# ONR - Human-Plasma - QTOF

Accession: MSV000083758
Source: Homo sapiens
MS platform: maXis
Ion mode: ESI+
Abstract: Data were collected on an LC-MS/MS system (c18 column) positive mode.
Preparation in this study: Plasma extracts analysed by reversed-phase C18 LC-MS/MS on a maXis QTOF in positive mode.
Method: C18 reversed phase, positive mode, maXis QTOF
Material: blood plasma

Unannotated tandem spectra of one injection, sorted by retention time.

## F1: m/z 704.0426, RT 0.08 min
strong (>30%): 644.0089
medium (5-30%): 602.0270 645.0121

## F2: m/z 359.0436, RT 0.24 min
strong (>30%): 199.9910 269.0486 301.0382 359.0434
medium (5-30%): 126.9750 132.0033 146.0195 160.0348 175.0463 189.0614 204.0250 226.0063 243.0324 255.0338 257.0482 270.0502 315.0535
weak (<5%): 114.8951 138.0515 174.0140 178.0085 197.9746 228.0220 241.0185 271.0621 283.0271 287.0580 297.0427 302.0400

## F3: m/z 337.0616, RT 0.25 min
strong (>30%): 132.0035 146.0188 204.0238 279.0564 337.0621
medium (5-30%): 138.0527 160.0346 175.0448 178.0089 189.0606 203.0766 205.0280 217.0552 221.0506 221.0881 233.0504 235.0645 247.0638 261.0453 280.0588
weak (<5%): 103.9839 120.0027 133.0081 134.0184 147.0264 164.0297 164.9287 177.0590 182.0423 187.0454 190.0077 203.0413 204.0796 277.0363 278.0482 293.0707

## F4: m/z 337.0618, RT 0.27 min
strong (>30%): 132.0030 146.0189 203.0768 204.0240 279.0561 337.0617
medium (5-30%): 103.9854 138.0519 160.0345 175.0461 178.0089 182.0431 189.0589 217.0554 221.0503 221.0864 233.0509 235.0668 247.0657 261.0450
weak (<5%): 117.9884 120.0039 134.0191 147.0255 164.0291 174.0137 176.0491 177.0595 179.0119 191.0755 203.0413 204.0767 205.0290 205.0564 280.0564 293.0710

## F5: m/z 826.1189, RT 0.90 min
strong (>30%): 188.0703 622.0286
medium (5-30%): 189.0748 205.0966 623.0305
weak (<5%): 146.0596 249.0604 624.0345

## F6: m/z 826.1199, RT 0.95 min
strong (>30%): 188.0708 622.0286
medium (5-30%): 205.0967 623.0312
weak (<5%): 146.0609 189.0731 540.0059

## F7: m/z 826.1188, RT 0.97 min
strong (>30%): 188.0710 622.0286
medium (5-30%): 205.0962 623.0323
weak (<5%): 146.0610 189.0718

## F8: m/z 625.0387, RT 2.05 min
strong (>30%): 622.0287
medium (5-30%): 540.0060 623.0314
weak (<5%): 393.9709 455.9883 475.9943 477.9901 558.0167

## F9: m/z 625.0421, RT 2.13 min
strong (>30%): 622.0286
medium (5-30%): 540.0068 623.0314
weak (<5%): 393.9713 477.9905 558.0176

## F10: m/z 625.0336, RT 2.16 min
strong (>30%): 622.0286
medium (5-30%): 540.0068 623.0316
weak (<5%): 393.9701 475.9924 477.9885 558.0161

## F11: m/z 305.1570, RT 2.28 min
strong (>30%): 305.1564
medium (5-30%): 163.0068 165.9915 181.0175 199.0251 244.9787 262.9922

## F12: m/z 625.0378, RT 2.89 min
strong (>30%): 622.0287
medium (5-30%): 540.0057 623.0320
weak (<5%): 393.9696 455.9872 475.9932 477.9883 558.0161

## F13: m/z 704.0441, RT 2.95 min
strong (>30%): 644.0101
medium (5-30%): 622.0371 645.0132

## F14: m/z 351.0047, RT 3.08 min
strong (>30%): 349.1837
medium (5-30%): 190.1215

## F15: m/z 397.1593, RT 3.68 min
strong (>30%): 397.1606
medium (5-30%): 361.1819
weak (<5%): 120.0793 242.0439 250.1819 362.1846

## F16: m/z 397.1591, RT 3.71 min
strong (>30%): 397.1605
medium (5-30%): 361.1833
weak (<5%): 232.1636 259.1158

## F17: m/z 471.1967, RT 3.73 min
strong (>30%): 471.1963
medium (5-30%): 156.0776 435.2204
weak (<5%): 97.0296 108.0443 124.0382 156.0109 218.0223 239.0589 254.1011 259.1191 311.0784 312.0776 318.0648 353.0907 354.0891 436.2252 455.1214 468.2558

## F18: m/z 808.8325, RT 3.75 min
strong (>30%): 256.0932 445.2526 574.2943 645.3315 758.4160 759.8478 808.8291
medium (5-30%): 127.0512 175.1179 187.0698 228.0967 238.0806 242.0770 295.1090 313.1132 371.1225 388.2328 396.1518 414.1631 424.1400 428.1419 442.1549 446.2543 540.1348 543.1678 575.2941 596.1935 614.2093 646.3331 667.3092 712.1830 759.4203 760.3420 760.4191 760.8471 761.2690

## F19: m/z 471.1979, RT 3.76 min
strong (>30%): 471.1978
medium (5-30%): 108.0439 156.0129 156.0766 218.0222 311.0820 353.0936 435.2260
weak (<5%): 468.2688

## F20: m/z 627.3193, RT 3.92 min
strong (>30%): 624.0349 627.3201
medium (5-30%): 569.3128 625.0417
weak (<5%): 332.9628 353.9543 477.9972 480.0005 541.0106 542.0107 543.0016 570.3247 571.3199 623.0319

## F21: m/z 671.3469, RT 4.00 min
strong (>30%): 671.3435
weak (<5%): 521.8327 613.3386 614.3424 623.0251

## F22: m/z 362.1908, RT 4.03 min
strong (>30%): 135.1185 225.1639 267.0492 337.6797 362.1878

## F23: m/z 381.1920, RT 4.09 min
strong (>30%): 89.0600 177.1064 189.0451 218.0980 251.0806 262.1250 277.0946 359.6831 379.1486

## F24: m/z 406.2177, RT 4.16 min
strong (>30%): 406.2188
medium (5-30%): 133.0851 246.1859 403.7120

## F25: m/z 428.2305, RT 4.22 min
strong (>30%): 428.2295
medium (5-30%): 89.0611 425.2239 425.7240
weak (<5%): 94.0666 233.0752 426.2400

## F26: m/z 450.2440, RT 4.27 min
strong (>30%): 450.2438
medium (5-30%): 133.0843 447.2377
weak (<5%): 89.0605 233.0675 271.0599 277.1008 392.2194 447.7366

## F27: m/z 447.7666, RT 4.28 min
strong (>30%): 133.0868 144.0765 218.1003 221.1544 233.0744 305.1480 403.2089

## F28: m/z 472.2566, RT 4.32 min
strong (>30%): 472.2561
medium (5-30%): 469.2444
weak (<5%): 89.0615 144.0780 177.1134 233.0710 425.2155 452.2652 469.7431

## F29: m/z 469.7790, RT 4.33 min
strong (>30%): 89.0604 133.0870 177.1122 218.1043 277.0910

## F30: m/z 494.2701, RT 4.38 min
strong (>30%): 491.1608 494.2696
medium (5-30%): 394.0762 455.1830 492.1673 492.2985
weak (<5%): 172.9589

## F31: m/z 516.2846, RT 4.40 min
strong (>30%): 516.2838
medium (5-30%): 513.2764 513.7739
weak (<5%): 133.0871 218.0996 333.0650 375.1510

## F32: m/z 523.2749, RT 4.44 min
strong (>30%): 523.2709
medium (5-30%): 89.0600 133.0831 177.1109
weak (<5%): 228.0316 246.0456 494.2907

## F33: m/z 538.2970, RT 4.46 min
strong (>30%): 538.2967
weak (<5%): 246.0433 536.2859

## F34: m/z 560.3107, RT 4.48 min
strong (>30%): 560.3092
weak (<5%): 89.0616 133.0874 166.0927 177.1129 251.0802 387.2178 388.2218 557.2991 557.7964 558.2971

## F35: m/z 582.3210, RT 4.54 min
strong (>30%): 582.3213
weak (<5%): 538.3008

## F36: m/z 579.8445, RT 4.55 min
strong (>30%): 87.0457 89.0602 133.0870 144.0761 177.1105 233.0424 433.1532 578.2827

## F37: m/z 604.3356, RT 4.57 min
strong (>30%): 604.3349
medium (5-30%): 133.0874
weak (<5%): 177.1135 325.1756 343.1880 433.2100 601.3278

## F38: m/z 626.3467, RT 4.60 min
strong (>30%): 623.0312
medium (5-30%): 541.0117 622.0273 624.0327 626.3481
weak (<5%): 394.9773 447.1999 456.9923 476.9925 477.9909 478.9927 540.0046 559.0232

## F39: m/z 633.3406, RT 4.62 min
strong (>30%): 633.3370
medium (5-30%): 89.0588 133.0881 144.0776

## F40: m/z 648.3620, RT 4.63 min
strong (>30%): 648.3645
weak (<5%): 470.2953 645.8566 646.0121
